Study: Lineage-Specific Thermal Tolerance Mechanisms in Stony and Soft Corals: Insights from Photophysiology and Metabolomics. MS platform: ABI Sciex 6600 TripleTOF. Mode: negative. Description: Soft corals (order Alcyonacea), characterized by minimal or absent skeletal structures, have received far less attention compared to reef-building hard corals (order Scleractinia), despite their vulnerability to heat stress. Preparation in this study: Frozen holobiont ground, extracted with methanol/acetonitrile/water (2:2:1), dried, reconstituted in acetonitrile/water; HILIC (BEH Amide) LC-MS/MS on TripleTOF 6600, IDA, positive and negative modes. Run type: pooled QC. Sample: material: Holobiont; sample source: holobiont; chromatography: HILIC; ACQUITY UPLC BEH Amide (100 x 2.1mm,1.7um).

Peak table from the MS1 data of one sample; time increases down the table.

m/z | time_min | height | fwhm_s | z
90.010 | 0.13 | 8.1e6 | 6 | -
94.981 | 0.13 | 3.6e6 | 4 | -
93.009 | 0.14 | 1.0e7 | 9 | -
91.030 | 0.14 | 8.2e6 | 15 | -
122.000 | 0.14 | 6.3e6 | 9 | -
100.999 | 0.15 | 1.1e7 | 7 | -
112.015 | 0.17 | 3.1e6 | 3 | -
90.010 | 0.18 | 7.6e6 | 4 | -
117.929 | 0.19 | 3.5e6 | 6 | -
128.968 | 0.20 | 9.2e6 | 11 | -
122.000 | 0.21 | 6.9e6 | 7 | -
112.015 | 0.21 | 3.1e6 | 7 | -
121.004 | 0.21 | 3.1e6 | 7 | -
110.940 | 0.21 | 1.6e6 | 12 | -
109.004 | 0.22 | 6.5e6 | 17 | -
100.999 | 0.23 | 1.3e7 | 7 | 1
118.005 | 0.23 | 7.2e6 | 11 | -
79.030 | 0.23 | 4.6e6 | 5 | -
82.030 | 0.23 | 3.2e6 | 12 | -
90.010 | 0.24 | 8.7e6 | 6 | -
85.007 | 0.27 | 2.1e6 | 13 | -
93.009 | 0.28 | 1.0e7 | 6 | -
99.020 | 0.28 | 9.9e6 | 10 | -
117.929 | 0.28 | 3.6e6 | 7 | -
112.999 | 0.28 | 3.5e6 | 5 | -
94.981 | 0.28 | 3.3e6 | 5 | -
124.999 | 0.28 | 1.4e6 | 6 | -
392.079 | 0.32 | 1.4e7 | 3 | -
390.082 | 0.32 | 1.3e7 | 3 | -
396.903 | 0.32 | 1.2e7 | 3 | -
839.141 | 0.32 | 1.2e7 | 3 | -
417.390 | 0.32 | 5.8e6 | 3 | -
341.692 | 0.32 | 5.6e6 | 3 | -
337.679 | 0.32 | 5.2e6 | 3 | -
844.153 | 0.32 | 3.9e6 | 3 | -
308.376 | 0.33 | 1.4e7 | 3 | 3
394.907 | 0.33 | 1.4e7 | 3 | -
418.063 | 0.33 | 1.2e7 | 3 | -
459.995 | 0.33 | 1.2e7 | 3 | -
460.993 | 0.33 | 1.1e7 | 3 | -
837.144 | 0.33 | 1.1e7 | 3 | -
711.530 | 0.33 | 1.0e7 | 3 | -
305.026 | 0.33 | 1.0e7 | 3 | -
305.691 | 0.33 | 8.8e6 | 3 | -
449.055 | 0.33 | 8.6e6 | 3 | -
334.977 | 0.33 | 8.2e6 | 3 | -
841.140 | 0.33 | 7.5e6 | 3 | -
419.062 | 0.33 | 7.2e6 | 3 | -
701.217 | 0.33 | 6.9e6 | 3 | -
118.919 | 0.33 | 6.3e6 | 3 | -
835.146 | 0.33 | 5.7e6 | 3 | -
806.169 | 0.33 | 2.9e6 | 3 | -
330.337 | 0.34 | 1.4e7 | 3 | -
448.056 | 0.34 | 1.4e7 | 3 | -
490.002 | 0.34 | 1.1e7 | 3 | -
333.980 | 0.34 | 1.1e7 | 4 | -
444.004 | 0.34 | 1.0e7 | 3 | -
703.213 | 0.34 | 7.3e6 | 4 | -
431.111 | 0.34 | 4.7e6 | 4 | -
296.087 | 0.34 | 4.4e6 | 5 | -
494.142 | 0.35 | 1.2e7 | 3 | -
508.157 | 0.35 | 1.0e7 | 2 | -
291.963 | 0.35 | 9.9e6 | 3 | -
761.191 | 0.35 | 8.6e6 | 3 | -
415.128 | 0.35 | 7.8e6 | 6 | -
365.099 | 0.35 | 6.7e6 | 3 | -
383.100 | 0.35 | 6.2e6 | 3 | -
337.013 | 0.35 | 3.8e6 | 3 | -
504.976 | 0.36 | 1.4e7 | 3 | -
343.105 | 0.36 | 1.4e7 | 3 | -
165.031 | 0.36 | 1.2e7 | 3 | -
128.968 | 0.36 | 1.2e7 | 3 | -
438.104 | 0.36 | 1.2e7 | 3 | -
218.057 | 0.36 | 1.2e7 | 3 | -
173.046 | 0.36 | 7.5e6 | 5 | -
361.104 | 0.36 | 5.5e6 | 5 | -
254.611 | 0.36 | 3.5e6 | 3 | -
262.026 | 0.38 | 1.4e7 | 3 | -
475.009 | 0.38 | 1.3e7 | 3 | -
486.250 | 0.38 | 1.1e7 | 3 | 1
390.131 | 0.38 | 1.1e7 | 3 | -
155.035 | 0.38 | 1.0e7 | 3 | -
716.243 | 0.38 | 9.8e6 | 3 | -
230.057 | 0.38 | 9.3e6 | 5 | -
492.163 | 0.38 | 7.8e6 | 5 | -
251.068 | 0.38 | 7.8e6 | 3 | -
500.142 | 0.38 | 7.4e6 | 3 | -
255.062 | 0.38 | 5.7e6 | 3 | -
546.173 | 0.38 | 5.5e6 | 3 | -
376.115 | 0.38 | 5.2e6 | 3 | -
402.132 | 0.38 | 4.9e6 | 4 | -
443.211 | 0.38 | 4.9e6 | 3 | -
357.120 | 0.38 | 4.8e6 | 4 | -
348.084 | 0.38 | 4.6e6 | 3 | -
188.047 | 0.38 | 3.7e6 | 11 | -
312.099 | 0.39 | 1.3e7 | 3 | -
285.089 | 0.39 | 1.3e7 | 2 | -
201.067 | 0.39 | 1.3e7 | 2 | -
365.125 | 0.39 | 1.3e7 | 3 | -
606.948 | 0.39 | 1.3e7 | 3 | 2
253.062 | 0.39 | 1.2e7 | 3 | -
299.105 | 0.39 | 1.1e7 | 3 | -
545.189 | 0.39 | 1.1e7 | 3 | -
395.110 | 0.39 | 1.1e7 | 3 | -
605.949 | 0.39 | 1.0e7 | 3 | 2
629.943 | 0.39 | 9.4e6 | 4 | 1
277.083 | 0.39 | 8.3e6 | 5 | -
532.158 | 0.39 | 7.6e6 | 3 | -
441.152 | 0.39 | 7.4e6 | 7 | -
280.073 | 0.39 | 7.2e6 | 2 | -
446.121 | 0.39 | 6.4e6 | 3 | -
346.104 | 0.39 | 6.2e6 | 3 | -
407.110 | 0.39 | 6.1e6 | 6 | -
677.232 | 0.39 | 5.7e6 | 3 | -
490.147 | 0.39 | 5.6e6 | 4 | -
309.110 | 0.39 | 5.6e6 | 3 | -
749.251 | 0.39 | 5.4e6 | 3 | -
186.031 | 0.39 | 5.4e6 | 5 | -
288.063 | 0.39 | 4.9e6 | 5 | -
382.115 | 0.39 | 3.8e6 | 4 | -
473.157 | 0.40 | 1.2e7 | 3 | -
163.015 | 0.40 | 1.1e7 | 3 | -
624.205 | 0.40 | 1.0e7 | 2 | -
328.130 | 0.40 | 1.0e7 | 3 | -
481.147 | 0.40 | 1.0e7 | 2 | -
145.041 | 0.40 | 1.0e7 | 3 | -
575.435 | 0.40 | 9.2e6 | 2 | -
168.030 | 0.40 | 8.7e6 | 5 | -
204.067 | 0.40 | 8.7e6 | 2 | -
566.200 | 0.40 | 8.1e6 | 4 | -
298.083 | 0.40 | 7.6e6 | 3 | -
448.136 | 0.40 | 7.4e6 | 3 | -
344.125 | 0.40 | 7.3e6 | 3 | -
325.094 | 0.40 | 6.7e6 | 3 | -
544.255 | 0.40 | 6.4e6 | 3 | -
135.020 | 0.40 | 5.5e6 | 9 | -
159.020 | 0.40 | 5.4e6 | 3 | -
449.331 | 0.40 | 3.9e6 | 3 | -
307.094 | 0.41 | 1.4e7 | 5 | -
557.320 | 0.41 | 1.4e7 | 3 | -
115.030 | 0.41 | 1.3e7 | 3 | -
401.245 | 0.41 | 1.3e7 | 3 | -
227.083 | 0.41 | 1.3e7 | 3 | -
219.041 | 0.41 | 1.3e7 | 5 | -
467.131 | 0.41 | 1.3e7 | 4 | -
240.078 | 0.41 | 1.2e7 | 3 | -
187.051 | 0.41 | 1.2e7 | 5 | -
245.057 | 0.41 | 8.7e6 | 5 | -
334.104 | 0.41 | 8.6e6 | 4 | -
208.051 | 0.41 | 8.6e6 | 4 | -
552.184 | 0.41 | 8.3e6 | 7 | -
270.089 | 0.41 | 6.5e6 | 3 | -
284.965 | 0.41 | 5.5e6 | 3 | -
264.140 | 0.41 | 5.4e6 | 5 | -
291.164 | 0.41 | 4.2e6 | 3 | -
489.362 | 0.42 | 1.1e7 | 3 | -
605.210 | 0.42 | 1.0e7 | 3 | -
270.140 | 0.42 | 7.8e6 | 4 | -
159.981 | 0.42 | 7.6e6 | 3 | -
261.052 | 0.42 | 6.2e6 | 4 | -
137.024 | 0.42 | 5.9e6 | 3 | -
569.319 | 0.42 | 5.3e6 | 3 | -
559.169 | 0.42 | 4.1e6 | 3 | -
226.830 | 0.42 | 3.8e6 | 3 | -
328.899 | 0.42 | 3.5e6 | 5 | -
282.910 | 0.42 | 3.5e6 | 4 | -
380.714 | 0.43 | 1.4e7 | 3 | -
250.125 | 0.43 | 1.3e7 | 3 | -
423.014 | 0.43 | 1.2e7 | 6 | 1
282.186 | 0.43 | 1.2e7 | 3 | -
507.299 | 0.43 | 1.2e7 | 3 | -
353.215 | 0.43 | 1.1e7 | 3 | -
248.093 | 0.43 | 1.0e7 | 4 | -
84.009 | 0.43 | 9.2e6 | 6 | -
278.146 | 0.43 | 8.8e6 | 5 | 2
82.006 | 0.43 | 7.4e6 | 5 | -
366.130 | 0.43 | 6.7e6 | 7 | -
421.299 | 0.43 | 6.2e6 | 3 | -
176.072 | 0.43 | 3.8e6 | 3 | -
550.168 | 0.43 | 3.6e6 | 7 | -
229.062 | 0.43 | 3.5e6 | 4 | -
499.157 | 0.43 | 3.2e6 | 5 | -
167.048 | 0.43 | 2.9e6 | 5 | -
388.115 | 0.44 | 1.3e7 | 4 | -
417.210 | 0.44 | 1.3e7 | 3 | -
309.073 | 0.44 | 1.1e7 | 7 | -
252.088 | 0.44 | 1.0e7 | 5 | -
121.006 | 0.44 | 7.4e6 | 5 | -
485.283 | 0.44 | 6.6e6 | 3 | -
244.109 | 0.44 | 6.4e6 | 3 | -
288.099 | 0.44 | 5.8e6 | 3 | -
90.035 | 0.44 | 4.9e6 | 6 | -
131.062 | 0.44 | 4.8e6 | 4 | -
308.125 | 0.44 | 3.9e6 | 5 | -
776.264 | 0.44 | 3.6e6 | 3 | -
160.004 | 0.44 | 2.3e6 | 3 | -
125.024 | 0.45 | 1.0e7 | 7 | -
110.001 | 0.45 | 1.0e7 | 7 | -
353.054 | 0.45 | 6.9e6 | 3 | -
493.299 | 0.45 | 5.5e6 | 3 | -
